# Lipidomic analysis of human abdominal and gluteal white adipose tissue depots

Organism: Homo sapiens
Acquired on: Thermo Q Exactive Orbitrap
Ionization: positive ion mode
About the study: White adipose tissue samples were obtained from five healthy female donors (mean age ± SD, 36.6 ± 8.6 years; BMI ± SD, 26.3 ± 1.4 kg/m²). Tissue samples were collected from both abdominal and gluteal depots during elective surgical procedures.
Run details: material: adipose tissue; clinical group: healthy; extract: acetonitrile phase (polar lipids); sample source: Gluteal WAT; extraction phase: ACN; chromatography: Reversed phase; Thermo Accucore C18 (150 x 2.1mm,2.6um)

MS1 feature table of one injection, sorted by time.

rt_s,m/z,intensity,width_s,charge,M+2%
115,420.384,2.8e5,10,-,-
115,255.232,2.4e5,24,1,-
115,301.294,1.5e5,16,-,-
115,281.174,1.5e5,10,-,-
115,484.385,1.1e5,13,-,-
115,518.325,1.0e5,16,-,-
115,295.884,4.8e4,77,-,-
115,435.871,3.9e4,26,-,-
115,601.942,3.8e4,18,-,-
115,345.264,3.4e4,42,-,-
115,527.870,3.1e4,13,-,-
118,273.185,4.2e5,11,-,-
118,370.296,1.9e5,13,-,-
118,311.258,1.6e5,48,-,-
118,440.360,1.3e5,13,-,-
118,444.333,7.6e4,29,-,-
118,333.241,6.5e4,37,-,-
118,319.880,3.6e4,16,-,-
123,396.333,1.4e5,13,-,-
123,623.313,1.2e5,11,-,-
123,386.327,9.8e4,42,-,-
123,323.258,7.7e4,59,-,-
123,507.139,6.5e4,19,-,-
123,366.322,4.4e4,16,-,-
126,369.126,4.9e5,11,1,-
126,414.184,3.6e5,11,-,-
126,468.310,1.9e5,13,1,-
126,766.533,1.5e5,11,-,-
126,370.332,1.3e5,37,-,-
126,316.322,1.3e5,13,-,-
126,352.307,1.1e5,13,-,-
126,688.522,5.7e4,24,-,-
126,630.480,5.5e4,13,-,-
126,392.314,4.8e4,11,-,-
126,474.380,4.0e4,21,-,-
129,305.269,3.8e5,13,-,-
129,371.163,3.2e5,27,1,-
129,308.280,3.0e5,13,-,-
129,322.296,2.3e5,13,-,-
129,396.275,1.2e5,13,-,-
129,491.113,1.0e5,24,-,-
129,439.151,1.0e5,24,-,-
129,586.453,6.6e4,16,-,-
129,513.096,6.6e4,27,-,-
129,456.142,6.2e4,16,-,-
131,291.254,4.9e5,13,-,-
131,722.507,3.5e5,11,1,-
131,288.254,3.2e5,11,-,-
131,389.113,2.3e5,11,-,-
131,568.341,1.5e5,13,-,-
131,367.210,6.4e4,21,-,-
131,668.469,5.3e4,29,-,-
131,369.264,3.7e4,35,-,-
131,307.264,3.6e4,45,-,-
134,783.406,4.5e5,11,1,-
134,646.455,6.8e4,48,2,-
134,334.251,4.8e4,13,-,-
134,354.337,4.2e4,19,-,-
134,293.175,3.8e4,19,-,-
134,382.838,3.6e4,19,-,-
137,526.294,1.2e5,11,-,-
137,602.429,1.1e5,32,2,-
137,624.442,9.4e4,40,2,-
137,498.401,8.0e4,21,-,-
137,304.896,7.7e4,129,-,-
137,292.285,5.1e4,11,-,-
139,529.384,2.2e5,8,-,-
139,852.570,2.2e5,11,-,-
139,269.248,1.9e5,29,-,-
139,441.331,1.8e5,11,-,-
139,580.417,1.4e5,35,2,-
139,363.251,1.1e5,13,-,-
139,454.375,9.4e4,21,-,-
139,261.112,4.1e4,85,-,-
139,446.349,3.7e4,48,-,-
142,448.292,5.6e5,11,-,-
142,762.455,4.9e5,11,1,-
142,808.543,3.8e5,11,1,-
142,767.411,3.4e5,11,1,-
142,507.370,2.6e5,13,-,-
142,790.486,1.7e5,19,-,-
142,558.403,1.6e5,35,2,-
142,298.275,9.5e4,27,-,-
142,320.257,6.8e4,19,-,-
142,383.316,4.0e4,24,-,-
145,764.517,4.3e5,11,-,-
145,733.405,2.1e5,11,-,-
145,536.391,1.7e5,35,2,-
145,372.348,1.6e5,13,-,-
145,410.348,1.3e5,16,-,-
147,732.548,5.4e5,11,-,-
147,485.358,2.5e5,16,-,-
147,287.222,1.9e5,11,-,-
147,514.378,1.9e5,45,-,-
147,332.280,1.2e5,16,-,-
147,325.274,8.9e4,61,-,-
147,400.343,6.7e4,61,-,-
147,337.274,6.6e4,58,-,-
147,557.916,4.6e4,32,-,-
147,376.326,3.9e4,53,-,-
150,281.296,4.5e5,11,-,-
150,327.382,3.8e5,16,-,-
150,720.490,2.9e5,11,-,-
150,463.344,2.7e5,13,2,-
150,441.333,2.3e5,11,2,-
150,542.323,1.5e5,11,-,-
150,282.280,1.2e5,19,-,-
153,676.464,2.1e5,11,-,-
153,412.379,2.0e5,11,-,-
153,324.290,1.4e5,13,-,-
153,486.380,1.3e5,16,-,-
153,293.248,1.2e5,19,-,-
153,281.248,1.1e5,128,-,-
153,381.341,7.3e4,11,-,-
155,397.296,3.3e5,11,-,-
155,820.601,2.5e5,13,1,-
155,442.353,2.2e5,13,-,-
155,419.317,1.8e5,13,2,-
155,339.290,1.3e5,65,-,-
155,443.292,1.2e5,11,-,-
155,378.276,7.2e4,11,-,-
155,271.154,6.0e4,13,-,-
155,648.469,5.8e4,13,-,-
155,904.622,4.1e4,32,-,-
155,252.217,4.0e4,77,-,-
158,776.574,5.6e5,11,1,-
158,482.325,5.1e5,11,-,-
158,735.420,5.0e5,11,1,-
158,336.311,2.9e5,19,1,-
158,319.285,2.9e5,19,1,-
158,438.322,2.7e5,11,-,-
158,758.496,2.0e5,11,-,-
158,283.264,1.9e5,97,-,-
158,514.879,9.8e4,37,-,-
158,307.191,8.6e4,29,-,-
158,489.399,5.5e4,120,-,-
158,305.247,4.4e4,64,-,-
161,375.251,3.8e5,13,-,-
161,492.365,1.9e5,32,2,-
161,334.311,1.8e5,8,-,-
161,316.285,1.3e5,19,-,-
161,297.207,8.6e4,13,-,-
161,285.243,7.6e4,78,-,-
161,604.443,6.4e4,13,-,-
161,453.167,4.6e4,21,-,-
161,331.003,3.6e4,27,-,-
163,385.179,1.6e5,40,-,-
163,384.311,1.6e5,13,-,-
163,331.225,1.5e5,11,-,-
163,613.427,1.0e5,16,-,-
163,560.417,7.6e4,16,-,-
163,320.316,5.0e4,11,-,-
163,527.368,4.9e4,30,-,-
166,470.351,2.3e5,27,2,-
166,311.295,1.6e5,13,-,-
166,515.383,5.6e4,13,-,-
166,499.079,4.3e4,64,-,-
166,280.236,3.3e4,16,-,-
169,448.416,5.8e5,8,-,-
169,356.353,3.0e5,11,-,-
169,253.180,2.9e5,16,-,-
169,443.422,2.8e5,16,1,-
169,448.339,2.8e5,13,2,-
169,342.374,1.5e5,13,-,-
169,350.306,1.3e5,13,-,-
169,450.322,1.3e5,11,-,-
169,878.642,1.2e5,16,1,-
169,492.885,9.5e4,123,-,-
169,544.386,7.3e4,11,-,-
169,422.291,7.0e4,11,-,-
169,474.380,6.0e4,43,-,-
169,404.820,4.4e4,19,-,-
171,286.311,4.1e5,11,-,-
171,834.616,2.4e5,16,1,-
171,426.325,2.3e5,16,2,-
171,546.357,2.3e5,16,1,-
171,760.475,2.2e5,11,-,-
171,429.262,8.5e4,46,-,-
171,628.500,8.3e4,57,-,-
171,447.279,6.5e4,123,-,-
171,372.288,5.6e4,19,-,-
171,302.233,4.7e4,22,-,-
171,396.368,4.1e4,48,-,-
171,513.095,3.7e4,19,-,-
174,576.379,2.0e5,8,-,-
174,532.352,1.8e5,11,-,-
174,488.326,1.4e5,11,-,-
174,363.172,1.2e5,11,-,-
174,385.154,1.0e5,14,-,-
174,497.425,8.7e4,30,-,-
174,472.364,8.0e4,19,-,-
174,277.129,5.3e4,91,-,-
174,373.296,3.8e4,19,-,-
174,336.129,3.5e4,22,-,-
177,790.590,5.7e5,13,1,-
177,400.343,4.8e5,11,-,-
177,408.231,4.2e5,13,1,-
177,804.502,2.7e5,14,-,-
177,429.319,1.4e5,11,-,-
177,453.399,7.1e4,43,-,-
177,428.337,6.5e4,11,-,-
177,268.199,5.4e4,64,-,-
177,409.372,4.3e4,19,-,-
177,460.364,4.2e4,38,-,-
177,272.186,4.0e4,22,-,-
177,566.890,3.9e4,21,-,-
179,259.169,5.6e5,14,1,-
179,402.359,4.0e5,11,-,-
179,384.348,1.1e5,30,-,-
179,388.255,9.6e4,38,-,-
179,579.929,8.5e4,56,-,-
179,293.196,8.2e4,131,-,-
179,401.175,6.5e4,96,-,-
179,279.181,6.2e4,118,-,-
179,414.359,5.1e4,16,-,-
179,295.212,4.0e4,16,-,-
182,399.359,2.3e5,11,-,-
182,809.457,1.0e5,11,-,-
182,342.337,5.9e4,11,-,-
182,426.842,5.0e4,64,-,-
185,426.358,4.0e5,11,-,-
185,328.321,1.5e5,49,-,-
185,430.854,8.6e4,123,-,-
185,334.876,5.4e4,80,-,-
185,498.843,4.9e4,104,-,-
187,328.358,4.1e5,14,1,-
187,333.300,3.8e5,57,1,-
187,451.231,1.2e5,147,-,-
187,351.330,1.1e5,27,-,-
187,356.389,8.9e4,65,-,-
187,373.900,8.5e4,264,-,-
187,317.886,8.1e4,104,-,-
187,391.830,5.4e4,112,-,-
187,294.939,5.3e4,101,-,-
187,431.859,5.0e4,91,-,-
187,344.316,5.0e4,19,-,-
190,395.400,4.7e5,8,-,-
190,407.337,2.7e5,14,-,-
190,360.363,1.4e5,11,-,-
190,297.279,8.6e4,24,-,-
190,290.867,8.5e4,128,-,-
190,441.888,8.1e4,123,-,-
190,436.871,7.6e4,78,-,-
190,482.856,5.3e4,120,-,-
190,308.280,4.6e4,43,-,-
190,420.297,3.9e4,30,-,-
190,360.311,3.8e4,16,-,-
193,289.274,4.0e5,32,1,-
193,749.401,2.8e5,14,-,-
193,744.445,2.8e5,11,-,-
193,311.256,1.9e5,32,-,-
193,411.173,1.6e5,30,-,-
193,334.332,1.2e5,22,-,-
193,456.231,1.1e5,14,-,-
193,398.363,6.9e4,14,-,-
193,477.359,6.8e4,11,-,-
193,437.876,5.3e4,43,-,-
193,545.462,5.1e4,51,-,-
193,358.151,4.1e4,59,-,-
193,861.598,4.1e4,25,-,-
196,518.323,3.6e5,11,-,-
196,508.190,3.6e5,8,-,-
196,412.306,2.9e5,14,-,-
196,392.293,2.9e5,11,-,-
196,371.102,1.9e5,11,-,-
196,384.311,1.7e5,14,-,-
196,368.883,1.1e5,86,-,-
196,640.895,9.3e4,83,-,-
196,299.111,8.9e4,128,-,-
196,646.381,6.3e4,96,-,-
196,320.316,6.0e4,14,-,-
196,667.982,5.7e4,41,-,-
196,507.139,5.1e4,33,-,-
196,469.362,5.0e4,16,-,-
196,327.202,4.3e4,41,-,-
198,306.301,1.5e5,35,-,-
198,548.452,9.6e4,11,-,-
198,683.368,8.8e4,73,-,-
198,413.267,8.2e4,54,-,-
198,352.898,7.1e4,75,-,-
198,385.873,6.1e4,88,-,-
198,368.220,5.4e4,51,-,-
198,436.343,4.8e4,30,-,-
201,372.347,5.2e5,19,-,-
201,544.338,1.8e5,8,-,-
201,356.910,1.8e5,416,-,-
201,340.394,6.4e4,11,-,-
204,364.342,3.4e5,19,-,-
204,454.293,3.2e5,13,-,-
204,376.270,1.5e5,19,-,-
204,516.391,1.5e5,21,-,-
204,581.400,1.1e5,49,-,-
204,260.158,8.0e4,169,-,-
207,756.489,3.6e5,11,-,-
207,443.335,3.0e5,16,-,-
207,785.544,2.5e5,11,-,-
209,275.258,5.8e5,11,-,-
209,770.530,5.7e5,11,-,-
209,839.371,5.6e5,11,-,-
209,760.580,4.0e5,16,-,-
209,285.335,1.9e5,166,-,-
212,466.411,3.2e5,13,-,-
212,421.352,3.0e5,16,-,-
212,375.322,2.7e5,214,-,-
212,414.359,8.3e4,24,-,-
215,377.327,5.9e5,21,-,-
215,682.364,4.9e5,62,-,-
217,360.311,3.6e5,8,-,-
217,637.306,2.9e5,54,-,-
217,424.898,1.8e5,483,-,-
217,441.888,8.1e4,261,-,-
217,470.351,8.0e4,67,-,-
217,882.569,6.9e4,27,-,-
217,353.269,5.6e4,40,-,-
217,379.857,4.9e4,32,-,-
217,458.349,4.3e4,19,-,-
220,337.236,4.0e5,11,-,-
220,284.870,1.7e5,275,-,-
220,332.280,1.3e5,19,-,-
220,514.376,8.7e4,56,-,-
220,513.419,6.1e4,56,-,-
220,474.381,5.7e4,22,-,-
220,520.335,5.6e4,48,-,-
220,311.869,4.8e4,22,-,-
223,378.359,1.4e5,22,-,-
223,262.888,1.1e5,146,-,-
223,598.445,5.3e4,51,-,-
223,418.881,5.1e4,30,-,-
225,350.327,5.5e5,24,1,-
225,464.386,4.5e5,8,-,-
225,463.379,4.1e5,8,-,-
225,728.451,2.8e5,11,-,-
225,804.606,2.3e5,14,-,-
225,666.436,1.1e5,11,-,-
225,417.804,6.1e4,59,-,-
225,790.589,5.7e4,43,-,-
225,642.472,5.5e4,59,-,-
225,350.893,5.4e4,24,-,-
228,294.879,1.2e5,107,-,-
228,252.218,5.0e4,30,-,-
228,456.231,4.8e4,24,-,-
231,734.391,5.7e5,11,-,-
231,760.580,3.2e5,11,-,-
231,471.453,2.7e5,14,-,-
231,659.515,6.7e4,48,-,-
231,507.139,4.9e4,22,-,-
231,374.064,4.3e4,19,-,-
233,716.554,5.5e5,11,-,-
233,390.313,2.6e5,11,-,-
233,510.357,1.9e5,13,-,-
233,412.296,1.6e5,11,-,-
233,435.371,1.3e5,35,-,-
233,356.353,8.6e4,70,-,-
233,346.881,8.3e4,226,-,-
233,469.394,7.0e4,133,-,-
233,257.137,5.7e4,72,-,-
233,561.365,5.3e4,22,-,-
236,338.342,9.9e4,69,-,-
236,505.355,8.7e4,101,-,-
236,384.312,8.6e4,16,-,-
236,509.876,5.1e4,54,-,-
236,730.523,4.6e4,16,-,-
236,265.217,4.5e4,27,-,-
239,418.317,3.4e5,11,-,-
239,464.315,3.3e5,13,-,-
239,484.437,2.6e5,8,-,-
239,353.342,1.0e5,29,-,-
239,446.349,1.0e5,13,-,-
239,659.289,9.1e4,93,-,-
239,304.896,7.7e4,112,-,-
239,746.563,7.5e4,99,-,-
239,329.361,5.7e4,11,-,-
239,374.840,4.7e4,30,-,-
241,584.454,1.3e5,11,-,-
241,430.855,7.1e4,93,-,-
244,369.385,3.4e5,13,-,-
244,457.351,1.1e5,13,-,-
244,496.404,8.2e4,11,-,-
247,537.273,5.1e5,11,-,-
247,314.342,4.4e5,11,-,-
247,744.445,3.5e5,13,-,-
247,256.264,2.8e5,13,-,-
247,559.255,2.7e5,11,-,-
247,341.353,2.6e5,11,-,-
247,286.230,2.5e5,8,-,-
247,733.520,1.9e5,11,-,-
247,650.441,1.9e5,19,-,-
247,494.363,6.6e4,11,-,-
247,342.374,6.4e4,67,-,-
247,804.502,6.3e4,38,-,-
249,298.347,4.3e5,21,1,-
249,711.506,2.8e5,11,2,-
249,427.265,7.7e4,128,-,-
249,483.843,6.6e4,51,-,-
249,355.369,6.3e4,11,-,-
249,308.280,5.1e4,56,-,-
252,689.494,4.3e5,11,2,-
252,734.498,3.0e5,8,-,-
252,391.342,2.7e5,21,-,-
252,749.400,2.7e5,13,1,-
